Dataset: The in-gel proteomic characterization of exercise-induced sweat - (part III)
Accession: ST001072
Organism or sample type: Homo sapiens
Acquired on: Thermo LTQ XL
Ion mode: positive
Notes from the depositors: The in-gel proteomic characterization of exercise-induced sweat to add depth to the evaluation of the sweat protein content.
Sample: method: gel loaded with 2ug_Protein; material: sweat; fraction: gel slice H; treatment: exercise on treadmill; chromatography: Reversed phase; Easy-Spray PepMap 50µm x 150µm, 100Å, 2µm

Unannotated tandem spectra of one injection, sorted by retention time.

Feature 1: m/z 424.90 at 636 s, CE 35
{"ions": [[159.04,100],[311.04,5],[330.07,3],[331.06,10],[405.26,2],[406.23,6],[407.00,7]]}

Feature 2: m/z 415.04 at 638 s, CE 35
{"ions": [[327.01,100],[344.68,12],[397.13,2],[399.14,3]]}

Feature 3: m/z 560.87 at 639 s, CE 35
{"ions": [[159.04,73],[424.94,61],[429.25,24],[446.04,55],[447.04,46],[467.05,99],[542.31,61],[543.16,100],[544.23,23],[560.85,32]]}

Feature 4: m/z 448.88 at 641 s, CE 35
{"ions": [[158.78,8],[281.10,6],[333.93,7],[334.92,18],[342.43,6],[344.03,6],[355.18,9],[430.29,15],[432.03,100],[433.14,21]]}

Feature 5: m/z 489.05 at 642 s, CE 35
{"ions": [[353.12,2],[375.07,2],[401.06,100],[417.20,3],[418.44,6],[470.08,3],[470.87,3],[472.30,2]]}

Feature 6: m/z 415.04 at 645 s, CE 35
{"ions": [[326.97,100],[344.79,10],[399.18,4]]}

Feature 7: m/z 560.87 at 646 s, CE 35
{"ions": [[159.04,26],[339.02,16],[417.23,18],[424.08,36],[424.89,100],[446.93,44],[466.96,71],[516.23,15],[542.48,36],[543.21,28]]}

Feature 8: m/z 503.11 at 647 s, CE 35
{"ions": [[221.13,7],[281.08,100],[298.89,10],[327.15,2],[341.14,15],[415.11,30],[484.75,3]]}

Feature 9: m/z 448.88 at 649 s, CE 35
{"ions": [[159.00,13],[281.06,11],[335.06,18],[344.02,12],[354.17,9],[407.89,9],[429.61,7],[430.99,25],[432.07,100],[433.08,23]]}

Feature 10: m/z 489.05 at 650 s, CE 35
{"ions": [[375.06,4],[401.12,100],[418.05,2],[471.03,4]]}

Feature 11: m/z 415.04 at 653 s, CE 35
{"ions": [[327.02,100],[344.21,2],[344.82,10],[398.94,5]]}

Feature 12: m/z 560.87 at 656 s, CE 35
{"ions": [[158.98,100],[424.39,30],[425.26,18],[446.09,69],[446.94,87],[467.01,82],[505.95,18],[524.04,26],[542.38,85],[543.10,86]]}

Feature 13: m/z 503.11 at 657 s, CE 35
{"ions": [[221.04,6],[265.11,4],[281.12,100],[298.10,2],[298.82,6],[327.16,2],[341.09,10],[389.07,2],[415.16,24],[484.78,3]]}

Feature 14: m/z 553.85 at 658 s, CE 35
{"ions": [[398.22,7],[424.99,100],[441.06,55],[442.07,15],[461.08,17],[461.85,16],[489.08,6],[537.18,36],[538.01,12],[543.73,8]]}

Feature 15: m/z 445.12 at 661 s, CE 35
{"ions": [[330.97,3],[341.12,21],[426.98,6],[429.04,100]]}

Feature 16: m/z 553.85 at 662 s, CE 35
{"ions": [[306.13,11],[367.97,7],[424.73,100],[441.49,65],[461.04,19],[478.70,9],[513.61,9],[537.28,25],[538.00,64],[547.43,9]]}

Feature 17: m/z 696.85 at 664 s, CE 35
{"ions": [[560.99,100],[582.64,9],[583.45,3],[602.58,2],[678.70,6]]}

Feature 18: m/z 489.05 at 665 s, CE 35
{"ions": [[374.85,4],[394.94,3],[401.09,100],[418.39,3],[470.69,3]]}

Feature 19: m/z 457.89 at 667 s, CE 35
{"ions": [[159.02,100],[191.82,25],[320.27,15],[343.47,40],[344.10,25],[363.13,30],[363.98,30],[439.56,98],[440.62,52],[441.36,15]]}

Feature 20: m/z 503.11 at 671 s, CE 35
{"ions": [[221.12,9],[265.04,4],[281.06,100],[298.25,4],[298.87,4],[341.17,11],[415.05,25],[485.09,2]]}

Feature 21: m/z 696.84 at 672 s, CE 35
{"ions": [[560.99,100],[582.91,3],[679.51,3]]}

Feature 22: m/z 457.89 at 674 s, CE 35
{"ions": [[159.04,100],[343.15,32],[343.97,32],[361.28,15],[363.45,24],[364.16,23],[439.24,20],[440.07,20],[440.93,21],[457.72,8]]}

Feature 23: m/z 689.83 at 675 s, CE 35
{"ions": [[355.27,7],[535.13,7],[554.72,11],[575.97,28],[576.79,7],[588.16,9],[593.16,7],[596.93,100],[659.51,7],[672.15,11]]}

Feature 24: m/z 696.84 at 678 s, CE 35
{"ions": [[560.98,100],[582.11,2],[583.00,10],[600.51,3],[678.45,3],[679.22,5]]}

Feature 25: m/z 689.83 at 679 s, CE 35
{"ions": [[410.67,11],[421.06,14],[509.28,8],[549.27,9],[554.66,24],[576.05,17],[594.76,11],[596.80,100],[671.87,13],[673.07,26]]}

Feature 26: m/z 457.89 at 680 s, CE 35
{"ions": [[158.95,100],[311.55,8],[321.50,16],[343.13,23],[344.05,30],[363.12,22],[364.13,36],[439.88,40],[440.91,50],[443.07,9]]}

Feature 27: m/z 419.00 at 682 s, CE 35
{"ions": [[304.99,6],[324.92,54],[328.18,8],[329.10,14],[330.03,26],[331.13,12],[342.82,5],[401.08,100],[402.46,8],[403.17,24]]}

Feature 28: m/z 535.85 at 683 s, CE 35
{"ions": [[421.38,10],[422.00,100],[439.82,54],[441.45,6],[494.15,3],[516.83,5],[517.91,9],[519.03,27],[520.14,9],[521.01,4]]}

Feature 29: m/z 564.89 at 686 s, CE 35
{"ions": [[430.88,100],[451.57,2],[452.94,22],[548.43,4],[549.14,5]]}

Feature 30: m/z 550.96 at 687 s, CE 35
{"ions": [[305.63,31],[414.11,24],[414.85,48],[435.91,60],[437.01,50],[456.74,47],[461.10,40],[462.18,100],[463.08,82],[533.00,86]]}

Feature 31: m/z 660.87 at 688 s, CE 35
{"ions": [[471.81,38],[524.04,19],[525.04,67],[546.06,45],[546.91,100],[566.83,26],[642.08,18],[643.00,72],[644.05,30],[652.19,17]]}

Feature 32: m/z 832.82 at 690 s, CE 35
{"ions": [[425.03,4],[430.97,6],[561.05,17],[696.29,8],[696.92,100],[717.97,7],[719.04,3],[738.83,15]]}

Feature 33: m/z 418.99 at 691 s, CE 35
{"ions": [[305.06,6],[324.90,88],[328.31,5],[329.09,15],[330.16,24],[331.13,12],[342.84,9],[401.06,100],[402.06,9],[403.06,34]]}

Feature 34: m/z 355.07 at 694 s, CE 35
{"ions": [[267.03,100],[285.00,16],[339.12,4]]}

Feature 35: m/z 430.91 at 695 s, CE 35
{"ions": [[158.96,78],[295.02,12],[317.04,15],[319.02,11],[321.04,15],[341.07,34],[342.04,100],[343.01,54],[359.79,12],[413.03,6]]}

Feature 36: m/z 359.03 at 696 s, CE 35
{"ions": [[268.08,10],[269.10,22],[270.05,39],[271.11,8],[287.06,5],[288.00,7],[327.01,13],[341.12,100],[343.08,6],[358.94,7]]}

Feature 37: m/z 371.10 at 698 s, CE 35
{"ions": [[128.92,3],[146.84,3],[258.90,3],[282.08,4],[353.03,3],[354.54,11],[355.16,100]]}

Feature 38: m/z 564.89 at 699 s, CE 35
{"ions": [[431.01,100],[452.02,3],[452.97,18],[472.94,2],[547.90,4],[548.85,9]]}

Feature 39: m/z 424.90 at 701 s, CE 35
{"ions": [[158.97,100],[310.93,3],[330.99,12],[406.00,3],[406.93,5]]}

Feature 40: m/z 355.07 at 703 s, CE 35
{"ions": [[267.04,100],[284.95,15],[339.16,4]]}

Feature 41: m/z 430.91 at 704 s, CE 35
{"ions": [[158.98,100],[294.93,17],[316.89,17],[318.96,9],[321.00,16],[341.10,36],[342.07,100],[343.05,54],[359.73,12],[412.84,12]]}

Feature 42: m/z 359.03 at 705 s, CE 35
{"ions": [[268.05,9],[269.03,21],[270.03,29],[271.01,10],[287.03,4],[327.12,8],[340.97,100],[341.91,4],[343.05,5],[358.73,6]]}

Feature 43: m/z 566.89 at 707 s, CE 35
{"ions": [[301.09,4],[430.87,100],[452.30,7],[453.01,13],[472.99,3],[548.97,9],[566.68,2]]}

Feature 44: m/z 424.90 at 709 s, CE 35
{"ions": [[158.92,100],[331.05,10],[406.07,4],[407.01,5]]}

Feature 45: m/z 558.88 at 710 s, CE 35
{"ions": [[158.95,42],[424.26,12],[425.03,74],[445.99,15],[446.93,26],[466.88,100],[520.05,6],[541.80,41],[542.86,56],[544.00,6]]}

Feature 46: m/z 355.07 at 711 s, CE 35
{"ions": [[266.99,100],[284.96,16],[339.05,4]]}

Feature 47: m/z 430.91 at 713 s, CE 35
{"ions": [[158.91,100],[295.02,16],[316.93,14],[320.96,18],[336.89,7],[341.12,37],[342.08,73],[343.12,52],[359.75,9],[412.97,7]]}

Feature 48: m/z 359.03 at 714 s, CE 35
{"ions": [[268.02,7],[268.99,26],[270.00,29],[271.02,9],[287.21,3],[288.02,5],[327.11,10],[341.02,100],[342.07,5],[342.93,3]]}

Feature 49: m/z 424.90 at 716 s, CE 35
{"ions": [[158.86,100],[330.91,13],[406.03,4],[407.01,9]]}

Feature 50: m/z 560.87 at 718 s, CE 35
{"ions": [[158.99,77],[424.94,100],[445.78,18],[447.02,43],[466.25,11],[467.05,86],[484.44,6],[523.85,6],[541.86,28],[542.90,69]]}

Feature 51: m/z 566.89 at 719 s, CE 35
{"ions": [[430.92,100],[452.10,3],[452.87,11],[473.01,4],[548.08,3],[548.93,10]]}

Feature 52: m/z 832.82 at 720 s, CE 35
{"ions": [[424.94,9],[430.91,8],[561.06,12],[696.81,100],[717.94,2],[718.94,5],[738.87,16],[814.67,2]]}

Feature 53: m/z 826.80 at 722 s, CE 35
{"ions": [[545.01,4],[560.94,6],[690.00,18],[690.89,100],[708.12,14],[712.06,5],[712.85,5],[732.95,16],[807.90,4],[808.83,4]]}

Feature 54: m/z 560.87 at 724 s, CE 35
{"ions": [[158.92,61],[423.99,13],[424.95,100],[445.76,9],[446.85,28],[466.85,99],[541.91,23],[542.83,49],[543.79,13],[560.91,9]]}

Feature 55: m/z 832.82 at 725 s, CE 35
{"ions": [[425.01,11],[431.05,6],[560.91,17],[696.12,9],[696.83,100],[717.71,3],[718.88,5],[738.93,20],[814.87,3]]}

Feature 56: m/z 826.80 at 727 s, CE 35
{"ions": [[544.95,4],[560.83,4],[689.86,16],[690.94,100],[708.08,13],[712.07,4],[713.04,4],[732.34,4],[733.04,15],[807.97,4]]}

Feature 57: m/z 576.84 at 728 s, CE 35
{"ions": [[220.95,19],[355.14,25],[441.14,46],[461.86,25],[462.81,41],[482.17,28],[482.86,63],[558.08,42],[558.94,100],[559.61,22]]}

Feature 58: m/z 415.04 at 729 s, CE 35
{"ions": [[300.92,7],[320.99,3],[326.99,100],[344.17,2],[344.89,13],[397.00,4],[399.09,4]]}

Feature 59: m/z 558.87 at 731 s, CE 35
{"ions": [[158.97,56],[424.43,23],[425.06,100],[446.07,16],[446.90,29],[466.45,48],[467.10,89],[541.99,33],[542.89,90],[543.92,11]]}

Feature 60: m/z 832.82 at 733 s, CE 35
{"ions": [[424.89,8],[431.10,7],[560.86,15],[696.72,100],[717.85,2],[718.80,5],[738.84,17],[814.79,3]]}
